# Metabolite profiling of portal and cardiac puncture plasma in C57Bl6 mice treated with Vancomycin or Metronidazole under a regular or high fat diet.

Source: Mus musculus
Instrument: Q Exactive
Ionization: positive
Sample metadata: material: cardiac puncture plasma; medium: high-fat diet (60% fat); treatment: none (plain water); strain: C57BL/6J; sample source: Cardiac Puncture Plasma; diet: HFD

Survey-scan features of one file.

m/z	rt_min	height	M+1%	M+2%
233.077	7.67	4.1e5	13	11
280.837	7.67	3.2e5	-	-
176.893	7.67	3.0e5	-	-
237.986	7.67	1.8e5	-	-
576.338	7.68	7.6e5	29	-
588.338	7.68	4.9e5	32	-
644.268	7.68	4.1e5	34	-
342.858	7.68	3.6e5	-	-
364.798	7.68	2.3e5	-	-
480.342	7.68	2.0e5	32	-
174.895	7.68	2.0e6	-	-
510.780	7.68	4.6e5	-	-
453.734	7.68	4.0e5	41	-
167.153	7.68	2.6e5	7	-
594.740	7.68	2.0e5	-	-
678.699	7.68	1.7e5	-	-
112.895	7.68	1.6e5	-	-
212.850	7.69	2.2e6	-	-
464.199	7.69	3.3e5	50	-
360.830	7.69	4.2e5	-	-
464.733	7.69	1.7e5	-	-
526.754	7.70	1.1e6	10	46
252.044	7.70	8.8e5	-	-
296.811	7.70	4.7e5	-	-
214.849	7.70	4.5e5	-	-
610.713	7.70	4.5e5	9	51
696.672	7.70	2.5e5	-	-
166.950	7.70	1.9e5	-	-
796.606	7.70	1.9e5	-	-
524.400	7.70	1.8e5	-	-
358.832	7.70	1.5e6	-	-
442.793	7.70	1.4e6	5	36
626.687	7.70	7.0e5	8	76
126.920	7.70	4.0e5	-	-
712.645	7.70	3.7e5	-	-
774.211	7.70	1.7e5	-	-
374.806	7.70	2.2e6	6	34
294.841	7.70	7.7e5	-	-
690.250	7.70	5.5e5	31	23
710.647	7.70	4.8e5	-	-
210.881	7.70	4.1e5	-	-
694.674	7.70	3.4e5	-	-
380.771	7.70	3.3e5	-	-
546.724	7.70	3.1e5	-	-
462.763	7.70	2.6e5	-	-
794.607	7.71	2.8e5	-	-
778.634	7.71	2.3e5	-	-
120.065	7.71	2.0e6	-	-
79.989	7.71	3.4e5	-	-
506.359	7.71	2.6e5	-	-
642.251	7.72	1.7e6	28	-
730.243	7.72	1.7e6	26	30
560.290	7.72	8.2e5	34	-
608.290	7.72	4.2e5	-	-
548.369	7.72	6.1e5	-	-
726.212	7.72	5.9e5	32	19
586.324	7.72	3.2e5	37	-
798.228	7.72	2.1e5	-	-
254.159	7.73	1.8e5	-	-
447.858	7.73	2.7e5	-	-
750.210	7.73	2.4e5	-	-
277.103	7.73	1.9e5	-	-
615.779	7.73	1.8e5	-	-
363.897	7.74	8.2e5	-	-
618.252	7.74	7.4e5	28	16
719.335	7.74	3.5e5	-	-
365.895	7.74	2.2e5	-	-
702.212	7.74	2.1e5	-	-
279.936	7.74	1.0e6	-	-
630.309	7.74	1.0e6	39	15
714.269	7.74	4.8e5	35	-
131.090	7.74	3.1e5	-	-
86.096	7.74	1.5e6	7	-
584.306	7.74	8.7e5	39	-
347.923	7.74	6.0e5	-	-
184.072	7.74	4.6e5	-	-
247.127	7.74	2.9e5	-	-
207.205	7.74	2.4e5	-	-
281.935	7.74	2.3e5	-	-
261.926	7.75	3.6e5	-	-
330.109	7.75	2.5e5	-	-
102.054	7.75	2.0e6	7	-
666.252	7.75	7.4e5	37	-
223.971	7.75	6.6e5	-	-
650.278	7.75	2.8e5	40	-
331.949	7.75	2.7e5	-	-
352.989	7.75	2.2e5	-	-
644.269	7.76	6.7e5	26	-
263.963	7.76	3.7e5	-	-
556.276	7.76	2.4e5	-	-
103.130	7.76	1.8e5	-	-
180.002	7.77	2.7e6	-	-
74.060	7.77	1.2e6	-	-
130.049	7.77	7.0e5	-	-
245.952	7.77	2.1e5	-	-
182.000	7.77	2.1e5	-	-
566.317	7.77	1.2e6	27	-
207.997	7.77	3.2e5	-	-
158.921	7.77	2.2e5	-	-
84.044	7.77	1.7e5	-	-
628.293	7.78	4.5e5	33	-
164.028	7.78	4.2e5	-	-
104.070	7.78	5.1e5	-	-
532.277	7.78	2.0e5	-	-
548.308	7.78	1.4e6	31	10
580.275	7.78	1.9e5	-	-
102.127	7.79	2.6e6	-	-
130.085	7.79	3.8e5	-	-
282.117	7.79	3.3e5	-	-
118.064	7.79	2.3e5	-	-
114.091	7.79	1.7e5	-	-
150.112	7.79	4.6e5	-	-
90.976	7.79	3.4e5	-	-
532.334	7.79	2.8e5	29	-
626.277	7.80	4.9e5	36	-
610.304	7.80	2.7e5	-	-
181.960	7.81	8.1e5	-	-
165.987	7.82	1.1e6	-	-
128.106	7.82	2.6e5	-	-
246.168	7.82	2.0e6	13	-
536.292	7.82	1.8e6	37	-
560.289	7.82	8.7e5	32	-
88.039	7.82	6.0e5	-	-
508.337	7.82	5.1e5	-	-
497.370	7.82	2.8e5	-	-
534.334	7.82	1.8e5	-	-
146.979	7.82	1.7e5	-	-
150.013	7.82	7.3e5	-	-
130.082	7.82	2.1e5	-	-
478.326	7.83	4.4e5	-	-
602.279	7.84	5.9e5	-	-
510.389	7.84	5.7e5	32	-
777.979	7.84	2.8e5	-	-
502.325	7.84	2.3e5	43	-
479.330	7.85	2.2e5	-	-
599.435	7.85	2.0e5	-	-
124.082	7.85	7.8e5	-	-
118.064	7.85	2.6e5	-	-
124.333	7.85	1.7e5	-	-
465.283	7.86	4.4e5	57	-
541.366	7.86	2.0e5	-	-
423.272	7.86	1.8e5	-	-
540.362	7.87	5.8e5	-	-
116.106	7.87	2.9e5	-	-
778.481	7.87	2.2e5	-	-
765.979	7.87	2.5e5	70	-
508.373	7.88	1.0e6	35	-
245.148	7.88	2.4e5	-	-
162.075	7.88	2.1e5	-	-
120.101	7.88	1.4e6	-	-
586.305	7.88	5.9e5	35	-
556.275	7.88	1.7e5	-	-
207.205	7.89	1.8e5	-	-
90.976	7.90	4.3e5	-	-
244.153	7.91	2.1e5	-	-
421.256	7.91	1.9e5	-	-
84.911	7.91	1.7e5	-	-
482.321	7.91	1.6e6	28	-
697.332	7.92	2.2e5	-	-
532.277	7.92	1.5e6	26	-
520.278	7.92	5.8e5	23	-
516.303	7.93	1.3e6	24	-
630.350	7.93	2.3e5	-	-
165.966	7.93	7.8e5	-	-
645.320	7.93	3.2e5	25	-
627.330	7.93	2.4e5	33	-
629.346	7.94	8.7e5	-	-
504.303	7.94	5.2e5	28	-
562.323	7.94	3.1e5	32	12
135.021	7.94	1.9e5	-	-
662.093	7.94	1.8e5	-	-
165.966	7.95	1.3e6	4	16
329.007	7.95	6.9e5	9	8
522.353	7.95	3.1e5	-	-
646.119	7.95	2.6e5	29	-
344.981	7.95	2.3e5	-	-
535.092	7.95	2.2e5	21	-
492.306	7.95	2.2e5	27	-
131.081	7.95	2.1e5	-	-
689.160	7.95	2.1e5	27	-
551.066	7.95	1.8e5	12	-
653.346	7.95	1.7e5	44	-
276.994	7.95	1.7e5	-	-
149.992	7.95	2.4e6	4	7
313.033	7.95	8.6e5	9	-
372.049	7.95	8.0e5	10	13
261.020	7.95	5.0e5	9	9
578.133	7.95	2.8e5	20	-
356.075	7.95	2.1e6	10	2
520.314	7.95	1.0e6	28	8
245.047	7.95	9.8e5	6	-
467.105	7.95	3.8e5	17	-
546.350	7.95	3.8e5	31	-
370.049	7.95	2.9e5	-	-
572.326	7.95	1.8e5	33	-
504.339	7.96	1.7e6	28	-
202.117	7.96	1.4e6	-	-
120.101	7.96	8.5e5	-	-
615.367	7.96	5.1e5	36	12
758.562	7.96	2.6e5	54	-
91.051	7.96	1.8e5	-	-
786.593	7.96	2.3e5	-	-
348.068	7.97	1.7e6	11	-
468.305	7.98	2.1e6	24	4
490.287	7.98	1.0e6	26	-
512.332	7.98	7.2e5	28	-
156.016	7.98	4.2e5	-	-
550.288	7.98	3.5e5	32	9
601.316	7.98	2.5e5	23	-
506.261	7.98	8.0e5	26	-
118.060	7.98	5.7e5	-	-
132.065	7.98	4.8e5	-	-
534.313	7.98	4.1e5	25	-
118.060	7.99	6.7e5	4	-
91.058	7.99	5.6e5	-	-
140.042	7.99	2.2e5	-	-
355.279	8.00	7.2e5	18	-
144.981	8.00	4.5e5	-	-
131.117	8.00	3.9e5	-	-
474.288	8.00	2.9e5	47	-
114.091	8.00	1.1e6	-	-
445.285	8.00	1.9e5	45	-
487.296	8.01	3.8e5	48	-
133.060	8.02	9.0e5	-	-
304.173	8.02	8.0e5	-	-
106.086	8.02	3.1e5	-	-
114.091	8.03	1.5e6	7	-
217.103	8.03	1.8e5	-	-
143.117	8.03	8.1e5	6	-
126.091	8.03	4.7e5	9	-
143.153	8.03	3.3e5	9	-
145.169	8.03	2.0e5	-	-
176.028	8.03	1.9e5	-	-
530.826	8.03	1.8e5	66	-
270.108	8.04	1.7e5	-	-
552.808	8.04	1.8e5	56	-
563.798	8.04	1.8e5	73	-
429.243	8.04	1.7e5	21	-
254.134	8.05	2.8e5	11	-
87.055	8.05	4.4e5	-	-
334.257	8.05	4.0e5	19	-
189.051	8.06	1.8e5	-	-
246.054	8.06	3.0e5	-	-
134.044	8.06	2.8e5	-	-
204.675	8.06	1.9e5	18	-
154.047	8.07	2.5e5	-	-
120.002	8.08	9.3e5	-	-
87.055	8.08	6.3e5	-	-
391.120	8.08	4.3e5	22	-
116.034	8.08	3.4e5	-	-
546.350	8.08	3.2e5	-	-
519.322	8.08	3.2e5	-	-
135.976	8.08	3.1e5	-	-
347.031	8.08	3.0e5	-	-
655.300	8.08	2.8e5	30	-
354.137	8.08	2.5e5	17	-
485.092	8.08	2.3e5	-	-
171.016	8.08	2.4e6	5	8
177.024	8.08	2.2e6	5	-
192.998	8.08	1.6e6	5	7
331.057	8.08	4.6e5	8	-
647.313	8.09	6.6e5	26	-
208.971	8.09	5.3e5	5	17
152.067	8.09	4.5e5	-	-
625.331	8.09	5.9e5	66	-
636.322	8.09	4.8e5	62	-
213.037	8.09	4.1e5	-	-
644.309	8.09	2.2e5	61	-
174.049	8.09	2.1e5	-	-
197.063	8.09	1.9e5	-	-
120.002	8.10	9.8e5	-	-
633.318	8.10	3.0e5	74	-
427.300	8.10	2.5e5	44	-
614.340	8.10	2.4e5	62	-
647.815	8.10	3.9e5	44	-
175.082	8.10	2.6e5	-	-
548.366	8.10	1.8e5	28	-
626.334	8.10	1.7e5	-	-
658.304	8.11	2.9e5	56	-
345.136	8.12	8.9e5	13	5
496.301	8.13	4.9e5	47	-
173.077	8.14	3.4e5	-	-
173.200	8.16	2.8e5	-	-
103.130	8.16	2.2e5	-	-
509.309	8.16	2.9e5	-	-
110.026	8.16	2.3e5	-	-
147.068	8.17	9.6e5	-	-
222.987	8.17	3.6e5	-	-
375.062	8.17	3.1e5	-	-
467.298	8.17	1.8e5	37	-
272.206	8.18	2.3e5	-	-
315.125	8.18	1.2e6	-	-
127.049	8.18	3.4e5	-	-
70.065	8.19	1.7e6	-	-
247.165	8.19	1.1e6	-	-
203.113	8.19	5.3e5	-	-
409.112	8.19	2.7e5	-	-
244.586	8.19	7.7e5	28	-
337.107	8.19	6.2e5	-	-
148.073	8.19	2.2e6	-	-
167.021	8.19	2.2e6	8	9
171.075	8.19	1.0e6	-	-
488.164	8.19	9.8e5	40	14
168.005	8.19	7.1e5	-	-
543.113	8.19	3.4e5	-	-
124.086	8.19	1.9e5	-	-
160.112	8.19	1.7e5	-	-
207.013	8.20	1.4e6	-	-
248.168	8.20	2.6e5	-	-
128.070	8.20	1.9e5	-	-
170.055	8.20	5.2e5	-	-
161.091	8.20	3.9e5	-	-
102.054	8.20	3.3e5	-	-
154.097	8.20	2.2e5	-	-
144.065	8.20	1.7e5	-	-
101.070	8.21	2.4e6	-	-
186.035	8.21	2.3e6	11	9
169.065	8.21	4.3e5	-	-
526.120	8.21	2.4e5	-	-
114.066	8.21	2.4e5	-	-
193.057	8.21	1.8e5	-	-
640.462	8.21	1.7e5	-	-
290.158	8.21	2.4e6	14	-
527.140	8.21	5.6e5	12	-
219.096	8.22	6.3e5	-	-
129.065	8.22	2.9e5	-	-
695.185	8.22	2.0e5	-	-
192.043	8.22	1.9e5	-	-
316.128	8.22	1.8e5	-	-
203.138	8.22	8.2e5	-	-
359.089	8.22	6.3e5	-	-
117.067	8.23	7.3e5	-	-
231.132	8.23	4.5e5	-	-
513.335	8.23	2.2e5	-	-
240.100	8.24	5.0e5	14	-
117.076	8.24	2.8e5	-	-
137.070	8.25	2.0e6	-	-
157.096	8.25	2.1e5	-	-
138.052	8.25	1.5e6	6	-
160.034	8.25	1.5e6	7	-
176.007	8.25	2.5e5	-	-
512.332	8.27	7.4e5	-	-
172.058	8.27	6.3e5	-	-
220.018	8.27	6.2e5	-	-
382.117	8.27	6.1e5	18	-
217.128	8.27	6.1e5	8	-
550.288	8.27	2.2e5	31	-
180.571	8.27	1.8e5	-	-
534.313	8.27	4.6e5	31	-
518.816	8.27	4.3e5	-	-
276.179	8.27	2.5e5	-	-
449.128	8.27	2.1e5	-	-
186.057	8.28	9.4e5	9	5
222.015	8.28	2.1e5	-	-
398.091	8.28	7.7e5	21	13
240.179	8.28	1.7e5	-	-
174.148	8.29	2.3e5	-	-
148.113	8.32	2.0e5	-	-
105.103	8.33	1.4e6	9	-
207.205	8.33	4.7e5	-	-
243.182	8.33	7.4e5	-	-
245.179	8.33	2.7e5	-	-
90.976	8.34	2.1e5	-	-
160.132	8.36	2.5e6	-	-
132.076	8.36	1.0e6	-	-
366.117	8.36	4.9e5	-	-
199.156	8.36	4.0e5	38	-
365.114	8.37	2.4e6	-	-
357.294	8.39	7.6e5	16	-
385.289	8.39	5.7e5	19	-
541.330	8.39	2.4e5	48	-
133.073	8.40	9.7e5	-	-
379.174	8.40	4.7e5	25	-
132.100	8.40	3.1e5	-	-
179.151	8.40	1.9e5	-	-
540.327	8.41	1.2e6	57	-
276.142	8.41	5.7e5	18	-
375.713	8.41	5.9e5	-	-
102.127	8.42	2.6e6	-	-
376.214	8.42	3.3e5	-	-
202.074	8.42	3.0e5	-	-
111.020	8.42	2.9e5	-	-
163.122	8.43	3.4e5	-	-
155.055	8.43	2.3e5	-	-
234.000	8.44	5.2e5	-	-
612.796	8.44	1.7e5	49	-
176.040	8.44	5.8e5	-	-
307.108	8.44	4.7e5	-	-
525.282	8.44	4.6e5	31	-
264.141	8.44	4.1e5	-	-
438.176	8.44	3.5e5	-	-
152.021	8.44	3.0e5	-	-
496.337	8.44	2.7e5	-	-
235.996	8.44	2.4e5	-	-
286.123	8.44	2.1e5	-	-
581.200	8.44	1.7e5	-	-
102.127	8.45	2.7e6	-	-
547.264	8.45	1.2e6	20	-
678.330	8.45	8.0e5	24	-
145.954	8.45	4.7e5	-	-
